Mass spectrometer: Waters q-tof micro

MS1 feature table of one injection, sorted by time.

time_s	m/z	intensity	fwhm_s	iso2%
241	816.604	2.7e3	2	-
241	769.552	2.3e3	4	-
241	666.643	2.2e3	2	-
241	812.536	2.1e3	2	-
241	696.497	1.0e4	3	17
241	864.625	5.2e3	3	28
241	908.617	4.6e3	2	-
241	914.563	3.2e3	3	-
241	147.117	1.5e3	2	-
241	1193.825	1.4e3	2	-
241	896.542	8.1e3	6	-
241	807.027	7.1e3	2	-
241	742.534	3.2e3	1	-
241	792.537	3.1e3	2	-
241	871.604	2.7e3	2	-
241	494.568	2.2e3	3	-
241	832.485	1.6e3	3	-
241	883.529	1.5e3	3	-
242	832.505	2.0e3	4	-
242	881.578	1.5e3	2	-
242	817.564	3.8e3	2	-
242	786.578	2.5e3	2	-
242	807.480	1.3e3	4	-
243	768.496	5.0e3	3	-
243	803.633	2.1e3	4	-
243	812.544	1.7e3	2	-
243	786.540	3.7e3	5	-
243	833.050	1.3e3	4	-
243	861.605	3.5e3	4	-
243	832.882	3.8e3	3	-
243	816.586	3.4e3	1	-
243	769.494	2.3e3	3	-
243	882.593	2.0e3	3	-
244	913.579	8.7e3	5	15
244	922.557	5.6e3	5	17
244	883.608	1.3e3	2	-
244	930.606	5.4e3	6	-
244	923.553	3.0e3	3	-
244	728.542	2.6e3	1	-
244	786.598	2.4e3	2	-
244	726.502	2.3e3	2	-
244	773.525	1.6e3	2	-
244	734.573	1.6e3	1	-
244	689.553	1.5e3	4	-
244	760.595	1.5e3	2	-
244	599.501	1.5e3	3	-
244	861.548	6.3e3	3	-
244	748.536	6.1e3	2	-
244	873.546	2.2e3	10	-
244	782.493	1.9e3	6	-
244	727.516	1.6e3	2	-
244	791.537	5.2e3	4	-
244	668.546	3.5e3	2	-
244	742.524	2.4e3	3	-
244	760.569	2.2e3	2	-
244	729.559	1.5e3	1	-
244	800.540	1.3e3	2	-
244	736.586	9.1e3	2	15
244	765.520	3.2e3	1	-
244	676.496	3.0e3	2	-
244	899.557	1.4e3	6	-
245	753.527	1.0e4	7	-
245	556.531	5.3e3	2	-
245	846.601	5.0e3	5	-
245	847.543	4.7e3	6	-
245	686.558	3.9e3	2	-
245	692.556	3.7e3	1	-
245	715.560	2.8e3	2	-
245	720.584	1.9e3	2	-
245	794.507	4.6e3	2	-
245	836.533	2.1e3	2	-
245	872.544	5.1e3	10	-
245	847.618	2.7e3	3	-
245	715.508	2.3e3	3	-
245	821.512	1.8e3	3	-
245	728.573	1.6e3	1	-
245	339.287	1.4e3	2	-
245	793.554	7.9e3	2	-
245	846.621	2.6e3	1	-
245	808.508	2.5e3	1	-
245	898.568	2.3e3	2	-
245	712.525	2.2e3	3	-
246	847.591	2.6e3	5	-
246	607.392	2.5e3	2	-
246	889.557	2.1e3	2	-
246	848.552	1.7e3	4	-
246	818.558	1.3e3	3	-
246	762.501	1.3e3	2	-
246	818.603	3.8e3	4	-
246	724.518	2.5e3	5	-
246	750.590	2.0e3	2	-
246	652.542	1.6e3	1	-
246	911.553	1.5e3	1	-
246	811.621	3.2e3	2	-
246	709.269	2.2e3	3	-
246	102.128	2.2e3	8	-
246	703.505	2.1e3	3	-
246	722.578	1.7e3	5	-
246	787.541	1.6e3	3	-
246	798.543	1.5e3	2	-
246	842.557	1.5e3	2	-
246	761.580	1.4e3	4	-
246	605.316	6.3e3	2	-
246	820.524	6.0e3	3	-
246	710.264	2.6e3	3	-
246	898.555	2.6e3	9	-
246	840.619	2.0e3	3	-
246	762.601	4.1e3	4	-
246	738.541	3.6e3	3	-
246	896.557	2.8e3	3	-
246	794.499	2.5e3	2	-
246	786.522	2.3e3	2	-
246	703.498	2.1e3	3	-
246	417.160	1.9e3	2	-
247	688.519	2.5e3	3	-
247	622.484	1.6e3	2	-
247	786.596	1.6e3	1	-
247	813.545	1.4e3	6	-
247	708.264	4.5e3	3	-
247	715.568	3.7e3	2	-
247	870.540	3.5e3	3	-
247	829.681	2.0e3	3	-
247	205.195	1.5e3	3	-
247	338.342	3.5e3	5	-
247	763.603	1.6e3	3	-
247	880.588	9.5e3	6	-
247	793.543	3.8e3	2	-
247	713.553	2.7e3	3	-
247	798.580	2.2e3	2	-
247	864.581	1.6e3	1	-
247	781.540	1.5e3	1	-
247	191.180	3.8e3	3	-
247	736.534	2.6e3	2	-
247	822.529	2.6e3	5	-
247	688.530	2.4e3	2	-
247	897.567	2.0e3	1	-
247	760.511	1.8e3	5	-
247	822.603	1.7e3	1	-
247	679.549	1.6e3	3	-
248	409.383	5.5e3	2	-
248	750.560	3.5e3	2	-
248	881.591	5.0e3	6	-
248	814.563	3.6e3	5	-
248	615.537	3.2e3	3	-
248	778.604	2.1e3	2	-
248	781.552	1.6e3	1	-
248	817.549	1.4e3	2	-
248	551.506	4.2e3	3	-
248	714.554	3.2e3	2	-
248	715.544	3.1e3	2	-
248	753.540	2.9e3	2	-
248	544.458	2.2e3	2	-
248	796.516	1.5e3	6	-
248	776.573	1.6e3	3	-
248	751.560	1.4e3	1	-
249	788.557	1.1e4	2	-
249	586.439	6.5e3	2	-
249	760.529	3.4e3	2	-
249	678.542	2.9e3	4	-
249	859.526	2.9e3	2	43
249	815.580	1.6e3	2	-
249	714.508	5.2e3	5	-
249	885.549	2.3e3	4	-
249	808.508	1.4e3	2	-
249	676.528	4.0e3	2	-
249	813.529	2.8e3	3	-
249	770.497	2.0e3	3	-
250	744.489	3.6e3	3	-
250	930.609	6.1e3	3	17
250	623.505	6.1e3	3	14
250	649.520	6.0e3	4	-
250	786.508	5.3e3	2	-
250	752.556	5.2e3	2	-
250	793.543	3.8e3	4	-
250	913.581	8.6e3	3	17
250	812.603	2.8e3	3	-
250	909.548	9.0e3	3	-
250	341.305	2.5e3	2	-
251	816.556	8.4e3	2	-
251	341.308	2.5e3	2	-
251	727.559	2.4e3	7	-
251	707.468	1.6e3	3	-
251	707.033	5.4e3	1	-
251	774.539	1.3e3	3	-
251	707.172	6.1e3	2	-
251	704.507	2.0e3	2	-
251	707.320	1.7e3	2	-
251	708.312	1.5e3	2	-
251	833.587	2.4e3	2	-
251	704.461	1.7e3	2	-
252	862.627	6.7e3	3	-
252	704.636	4.8e3	2	-
252	703.334	1.6e3	3	-
252	705.292	1.5e3	1	-
252	705.352	3.5e3	2	-
252	704.357	3.0e3	2	-
252	702.515	1.9e3	2	-
252	844.617	1.6e3	3	-
252	702.554	1.6e3	3	-
252	686.571	1.6e3	2	-
252	705.347	3.5e3	2	-
252	371.265	1.6e3	3	-
252	704.498	1.8e3	2	-
252	685.565	3.1e3	3	-
252	846.609	2.9e3	1	-
252	820.610	2.2e3	4	-
253	492.479	6.2e3	3	-
253	812.597	4.2e3	5	-
253	690.545	2.5e3	3	-
253	704.712	2.0e3	3	-
253	737.563	1.8e3	1	-
253	910.636	1.5e3	2	-
253	885.628	1.8e3	3	-
253	881.582	1.8e3	2	-
253	865.565	1.6e3	2	-
253	493.482	2.2e3	3	-
253	702.544	1.5e3	2	-
253	778.547	1.6e3	2	-
253	733.433	1.3e3	2	-
254	733.618	5.2e3	3	-
254	733.285	1.9e3	2	-
254	703.502	1.8e3	2	-
254	743.571	1.6e3	2	-
254	734.707	1.3e3	3	-
254	734.211	5.7e3	2	-
254	856.567	1.4e3	2	-
254	733.352	4.5e3	2	-
254	734.153	1.8e3	1	-
254	718.566	1.6e3	2	-
255	733.476	1.9e3	3	-
255	770.513	3.6e3	2	-
255	520.504	1.7e3	1	-
255	678.545	8.8e3	3	-
255	752.527	2.6e3	2	-
255	763.589	1.8e3	3	-
255	759.731	1.7e3	2	-
255	806.574	1.6e3	1	-
255	778.549	1.5e3	3	-
256	760.389	3.6e3	1	-
256	759.875	2.2e3	2	-
256	769.591	1.8e3	1	-
256	500.487	1.4e3	2	-
256	759.230	8.3e3	2	-
256	759.826	1.7e3	2	-
256	551.504	9.5e3	2	9
256	536.504	8.0e3	3	8
256	742.573	7.9e3	4	-
256	759.383	1.8e3	3	-
256	339.289	1.6e3	3	-
256	733.487	1.5e3	1	-
256	630.554	4.3e3	3	-
257	771.517	7.8e3	4	-
257	812.547	3.3e3	5	-
257	769.578	1.4e3	2	-
257	771.573	3.6e3	4	-
257	716.559	6.6e3	7	-
257	796.522	6.1e3	6	-
257	743.575	2.4e3	2	-
257	859.604	1.8e3	2	-
257	731.590	4.5e3	4	-
257	772.516	3.3e3	4	-
257	848.545	2.2e3	3	-
257	1147.831	1.3e3	4	-
258	758.633	6.4e3	8	-
258	768.571	5.7e3	3	-
258	732.617	5.6e3	9	-
258	757.556	3.9e3	4	-
258	732.464	3.4e3	6	-
258	1146.326	2.4e3	3	-
258	661.536	1.7e3	2	-
258	776.554	1.5e3	3	-
258	702.540	2.8e3	3	-
258	1133.317	2.4e3	3	-
258	856.583	2.3e3	6	-
258	858.596	2.3e3	4	-
258	774.539	1.7e3	3	-
258	865.566	1.4e3	4	-
258	338.345	1.3e3	2	-
258	714.543	6.7e3	2	-
258	804.576	1.7e3	3	-
258	823.588	1.5e3	2	-
258	770.512	7.7e3	3	-
258	731.577	4.5e3	3	-
258	798.587	3.2e3	2	-
258	726.548	1.8e3	3	-
258	775.539	1.5e3	1	-
258	862.625	4.7e3	3	-
258	661.528	2.3e3	2	-
258	751.529	1.5e3	3	-
258	823.532	1.5e3	3	-
259	764.533	3.2e3	5	-
259	1147.332	2.6e3	5	-
259	778.522	1.9e3	2	-
259	737.563	1.6e3	2	-
259	1134.834	1.4e3	5	-
259	884.618	7.4e3	3	24
259	797.524	2.4e3	5	-
259	715.559	1.7e3	2	-
259	1134.817	1.5e3	4	-
259	724.530	4.9e3	3	-
259	718.545	2.6e3	3	-
259	1159.335	1.5e3	4	-
259	777.543	1.4e3	7	-
259	640.586	5.1e3	3	-
259	1146.819	2.3e3	3	-
259	717.571	1.6e3	2	-
260	736.524	5.7e3	3	20
260	1160.333	1.5e3	5	-
260	759.871	1.5e3	2	-
260	758.388	1.4e3	5	-
260	840.558	1.4e3	3	-
260	759.084	7.0e3	2	-
260	759.230	4.2e3	3	-
260	342.248	3.7e3	3	-
260	616.546	1.4e3	2	-
260	568.484	1.4e3	3	-
261	771.573	9.2e3	6	-
261	615.536	3.3e3	4	-
261	875.571	1.7e3	3	-
261	664.492	6.0e3	3	-
261	816.625	2.0e3	3	-
261	760.394	1.6e3	4	-
261	758.477	4.3e3	5	-
261	842.573	3.9e3	3	17
261	759.878	1.5e3	2	-
261	763.584	2.5e3	2	-
261	778.543	3.8e3	4	-
262	666.603	3.1e3	3	-
262	737.582	2.9e3	2	-
262	736.579	9.6e3	3	-
262	784.869	8.8e3	2	-
262	651.534	4.9e3	4	-
262	758.487	2.3e3	3	-
262	664.486	2.2e3	1	-
262	763.531	5.5e3	6	-
262	785.038	2.3e3	3	-
262	731.591	1.9e3	2	-
262	785.515	1.4e3	2	-
263	814.575	6.4e3	3	-
263	628.537	1.6e3	4	-
263	624.503	2.3e3	5	-
263	712.491	3.0e3	3	-
263	840.580	3.0e3	3	-
263	804.488	1.6e3	3	-
263	763.596	1.5e3	2	-
263	816.640	1.4e3	3	-
263	719.523	2.5e3	3	-
264	824.606	3.3e3	7	-
264	724.553	2.4e3	2	-
264	653.550	5.9e3	3	-
264	731.581	4.5e3	4	-
264	790.566	3.4e3	2	-
264	692.615	1.6e3	1	-
264	830.566	7.2e3	2	-
264	769.603	5.6e3	2	-
264	913.584	2.5e3	3	-
264	763.583	2.2e3	2	-
264	863.629	1.8e3	2	-
264	784.511	1.6e3	3	-
264	872.617	1.5e3	3	-
264	882.609	1.4e3	2	-
264	764.563	1.4e3	4	-
264	930.606	1.4e3	2	61
264	718.583	9.9e3	2	-
264	739.504	2.4e3	3	-
264	763.608	1.8e3	3	-
264	730.576	1.0e4	3	-
264	718.599	6.4e3	3	-
264	736.584	2.6e3	1	-
264	795.557	2.3e3	2	-
264	813.545	1.8e3	3	-
264	799.591	1.6e3	3	-
265	864.638	2.3e3	2	-
265	816.611	1.7e3	1	-
265	757.581	1.3e3	3	-
265	863.616	1.3e3	3	-
265	729.587	8.0e3	4	-
265	536.500	1.5e3	2	-
265	744.569	7.0e3	3	-
265	832.581	3.6e3	2	-
265	745.563	2.9e3	2	-
265	706.524	2.4e3	4	-
265	911.566	2.1e3	1	-
265	906.607	9.1e3	3	20
265	518.493	7.7e3	3	-
265	536.507	1.7e3	2	-
265	702.551	1.4e3	2	-
266	512.505	4.3e3	2	-
266	509.285	2.8e3	3	-
266	390.277	1.7e3	4	-
266	385.274	5.9e3	3	-
266	706.019	3.2e3	1	-
266	786.481	2.6e3	3	-
266	756.588	2.5e3	4	-
266	857.581	2.1e3	4	-
266	364.261	1.1e4	3	-
266	607.509	1.1e4	3	-
266	705.858	1.1e4	1	-
266	911.560	2.3e3	3	-
266	508.281	7.6e3	3	-
